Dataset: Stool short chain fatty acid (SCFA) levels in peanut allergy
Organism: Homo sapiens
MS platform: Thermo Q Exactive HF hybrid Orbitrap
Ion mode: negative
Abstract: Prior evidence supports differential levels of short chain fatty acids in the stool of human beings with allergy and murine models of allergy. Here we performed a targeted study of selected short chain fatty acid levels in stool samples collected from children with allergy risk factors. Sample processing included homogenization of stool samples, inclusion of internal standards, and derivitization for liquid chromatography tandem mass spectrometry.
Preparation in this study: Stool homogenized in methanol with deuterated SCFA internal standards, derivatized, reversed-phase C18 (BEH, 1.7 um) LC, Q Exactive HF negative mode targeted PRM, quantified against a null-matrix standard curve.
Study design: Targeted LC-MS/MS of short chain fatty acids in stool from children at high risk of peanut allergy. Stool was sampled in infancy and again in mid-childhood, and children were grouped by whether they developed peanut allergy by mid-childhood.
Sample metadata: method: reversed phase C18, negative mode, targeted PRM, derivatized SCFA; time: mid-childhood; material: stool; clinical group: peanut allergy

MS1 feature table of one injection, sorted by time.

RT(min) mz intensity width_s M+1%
5.80 259.856 8.5e3 51 -
5.80 161.913 8.3e3 17 -
5.80 166.943 7.9e3 21 -
5.80 256.038 7.7e3 1 -
5.80 231.871 5.8e3 20 -
5.80 335.897 5.3e3 3 -
5.81 225.062 7.3e3 12 -
5.81 285.927 6.9e3 2 -
5.81 410.813 5.7e3 27 -
5.81 272.921 5.4e3 2 -
5.82 266.067 2.1e4 3 -
5.82 401.171 1.7e4 3 -
5.82 339.909 1.4e4 17 -
5.82 289.937 7.5e3 64 -
5.82 341.906 7.5e3 10 -
5.82 213.887 6.7e3 18 -
5.82 211.830 1.0e4 28 -
5.82 307.856 8.6e3 57 -
5.82 161.849 6.5e3 16 -
5.82 171.019 5.9e3 12 -
5.83 177.040 9.2e3 56 -
5.83 283.954 7.9e3 38 -
5.83 237.897 7.8e3 38 -
5.83 170.870 5.5e3 18 -
5.83 160.915 7.1e3 8 -
5.83 171.931 6.2e3 63 -
5.83 420.860 5.9e3 9 -
5.83 222.899 5.5e3 8 -
5.83 191.931 5.3e3 9 -
5.83 191.019 8.9e3 10 -
5.83 277.094 8.0e3 3 -
5.83 235.859 7.6e3 3 -
5.83 345.865 7.4e3 49 -
5.83 254.892 7.0e3 35 -
5.83 263.104 5.7e3 3 -
5.84 332.932 8.0e3 9 -
5.84 429.860 7.7e3 24 -
5.84 181.937 5.3e3 5 -
5.84 264.859 5.2e3 5 -
5.84 235.991 2.1e4 7 -
5.84 282.073 1.0e4 5 -
5.84 195.907 5.4e3 8 -
5.84 175.887 5.2e3 15 -
5.85 250.047 1.4e4 4 -
5.85 301.166 1.4e4 2 -
5.85 156.924 8.4e3 45 -
5.85 332.922 6.1e3 8 -
5.85 256.890 5.7e3 20 -
5.85 319.810 5.7e3 2 -
5.85 186.914 5.4e3 7 -
5.85 358.820 5.3e3 9 -
5.86 251.864 7.2e3 10 -
5.87 207.878 9.9e3 14 -
5.87 267.887 7.5e3 60 -
5.87 177.865 6.7e3 61 -
5.87 231.854 5.4e3 4 -
5.88 269.845 6.3e3 35 -
5.88 197.940 7.4e3 16 -
5.88 161.045 6.8e3 8 -
5.88 169.050 5.8e3 10 -
5.88 242.887 5.2e3 6 -
5.89 180.923 2.4e4 2 -
5.89 218.963 8.3e3 14 -
5.89 305.089 7.8e3 3 -
5.89 351.095 1.3e4 3 -
5.89 164.835 6.5e3 5 -
5.89 319.810 5.3e3 1 -
5.91 286.913 8.8e3 66 -
5.91 207.985 8.6e3 5 -
5.91 214.048 7.6e3 55 -
5.91 286.996 6.1e3 5 -
5.92 174.997 7.2e3 6 -
5.92 182.988 6.2e3 8 -
5.92 168.836 1.6e4 63 -
5.92 219.845 1.1e4 64 -
5.92 154.014 6.4e3 14 -
5.92 359.872 6.2e3 47 -
5.92 174.828 6.0e3 15 -
5.92 266.924 5.4e3 7 -
5.93 194.855 7.6e3 61 -
5.93 235.991 2.0e4 5 -
5.93 401.132 7.6e3 4 -
5.94 170.833 2.3e4 63 -
5.94 201.802 6.4e3 22 -
5.94 318.875 5.9e3 36 -
5.94 165.055 8.5e3 16 -
5.94 163.039 5.2e3 9 -
5.95 387.095 2.4e4 3 -
5.95 337.079 6.4e3 2 -
5.95 235.862 2.0e4 17 -
5.95 222.906 5.3e3 8 -
5.96 221.104 1.8e4 3 -
5.96 377.066 9.5e3 3 -
5.96 250.047 1.7e4 3 -
5.96 304.918 1.1e4 23 -
5.96 291.074 6.5e3 2 -
5.97 288.901 6.3e3 6 -
5.97 180.923 2.5e4 31 -
5.97 247.138 1.6e4 3 -
5.97 218.854 7.3e3 51 -
5.97 208.961 5.7e3 10 -
5.98 185.027 5.6e3 22 -
5.98 355.894 5.6e3 4 -
5.99 236.887 5.5e3 14 -
6.00 288.937 6.8e3 64 -
6.00 332.922 5.3e3 2 -
6.01 320.066 2.0e4 3 -
6.01 236.001 7.5e3 58 -
6.01 217.013 6.1e3 13 -
6.01 301.012 5.5e3 5 -
6.01 186.982 5.4e3 3 -
6.01 330.095 1.5e4 4 -
6.01 322.063 7.1e3 4 -
6.01 196.941 6.8e3 62 -
6.01 182.896 5.9e3 11 -
6.01 240.871 5.8e3 22 -
6.02 172.831 5.3e3 12 -
6.02 171.019 6.0e3 10 -
6.02 347.085 5.7e3 3 -
6.03 357.084 2.2e4 3 -
6.03 265.131 1.1e4 2 -
6.03 336.168 6.2e3 2 -
6.03 202.918 5.3e3 9 -
6.03 308.053 9.3e3 2 -
6.04 264.859 5.2e3 2 -
6.04 186.914 5.4e3 5 -
6.05 189.132 1.9e4 3 -
6.05 242.875 7.2e3 43 -
6.05 313.032 5.6e3 11 -
6.06 235.991 2.0e4 10 -
6.06 337.116 1.1e4 3 -
6.06 207.984 9.6e3 20 -
6.06 253.176 8.9e3 3 -
6.06 174.997 7.8e3 10 -
6.06 298.940 5.5e3 4 -
6.06 166.926 9.3e3 18 -
6.06 322.152 7.4e3 3 -
6.06 332.932 6.5e3 10 -
6.07 372.903 7.0e3 19 -
6.07 305.074 5.5e3 2 -
6.07 323.161 9.1e3 2 -
6.08 201.906 1.5e4 68 -
6.08 186.914 5.3e3 6 -
6.08 259.816 1.9e4 64 -
6.08 240.994 8.6e3 5 -
6.08 272.981 5.4e3 14 -
6.08 181.011 5.4e3 2 -
6.09 261.135 1.2e4 26 -
6.09 362.184 1.1e4 3 -
6.09 173.002 5.2e3 15 -
6.09 334.066 1.1e4 3 -
6.09 153.996 1.0e4 3 -
6.09 198.885 6.1e3 10 -
6.10 195.907 6.0e3 17 -
6.10 209.921 5.6e3 7 -
6.10 163.039 5.4e3 4 -
6.10 248.919 5.2e3 21 -
6.11 283.021 5.2e3 6 -
6.11 393.850 5.2e3 4 -
6.11 235.862 2.0e4 8 -
6.11 222.899 7.0e3 52 -
6.11 153.055 6.2e3 4 -
6.11 419.158 5.5e3 2 -
6.11 302.991 5.4e3 20 -
6.12 172.830 1.2e4 63 -
6.12 389.124 1.0e4 4 -
6.12 307.105 6.7e3 2 -
6.13 174.828 5.8e3 9 -
6.13 167.020 5.4e3 7 -
6.13 309.148 2.3e4 3 -
6.13 287.089 5.5e3 16 -
6.14 354.150 1.4e4 3 -
6.14 233.004 8.3e3 62 -
6.14 217.854 5.8e3 34 -
6.14 296.089 5.5e3 2 -
6.14 240.903 5.5e3 10 -
6.15 213.887 5.6e3 20 -
6.15 175.887 5.2e3 8 -
6.15 180.041 5.2e3 5 -
6.16 191.144 1.4e4 3 -
6.17 421.011 1.0e4 2 -
6.17 263.104 5.2e3 4 -
6.17 419.013 1.5e4 2 -
6.18 344.110 1.6e4 3 -
6.18 250.047 6.4e3 4 -
6.18 198.885 5.6e3 16 -
6.18 237.907 5.6e3 13 -
6.19 235.990 2.0e4 10 -
6.19 174.997 8.0e3 12 -
6.19 377.844 5.6e3 11 -
6.19 276.992 5.6e3 7 -
6.19 241.102 1.0e4 3 -
6.19 200.129 8.0e3 2 -
6.19 186.982 5.2e3 5 -
6.20 223.848 5.3e3 15 -
6.21 238.083 8.9e3 3 -
6.21 311.082 6.4e3 3 -
6.21 225.062 6.1e3 24 -
6.21 242.887 5.3e3 4 -
6.22 156.915 7.6e3 47 -
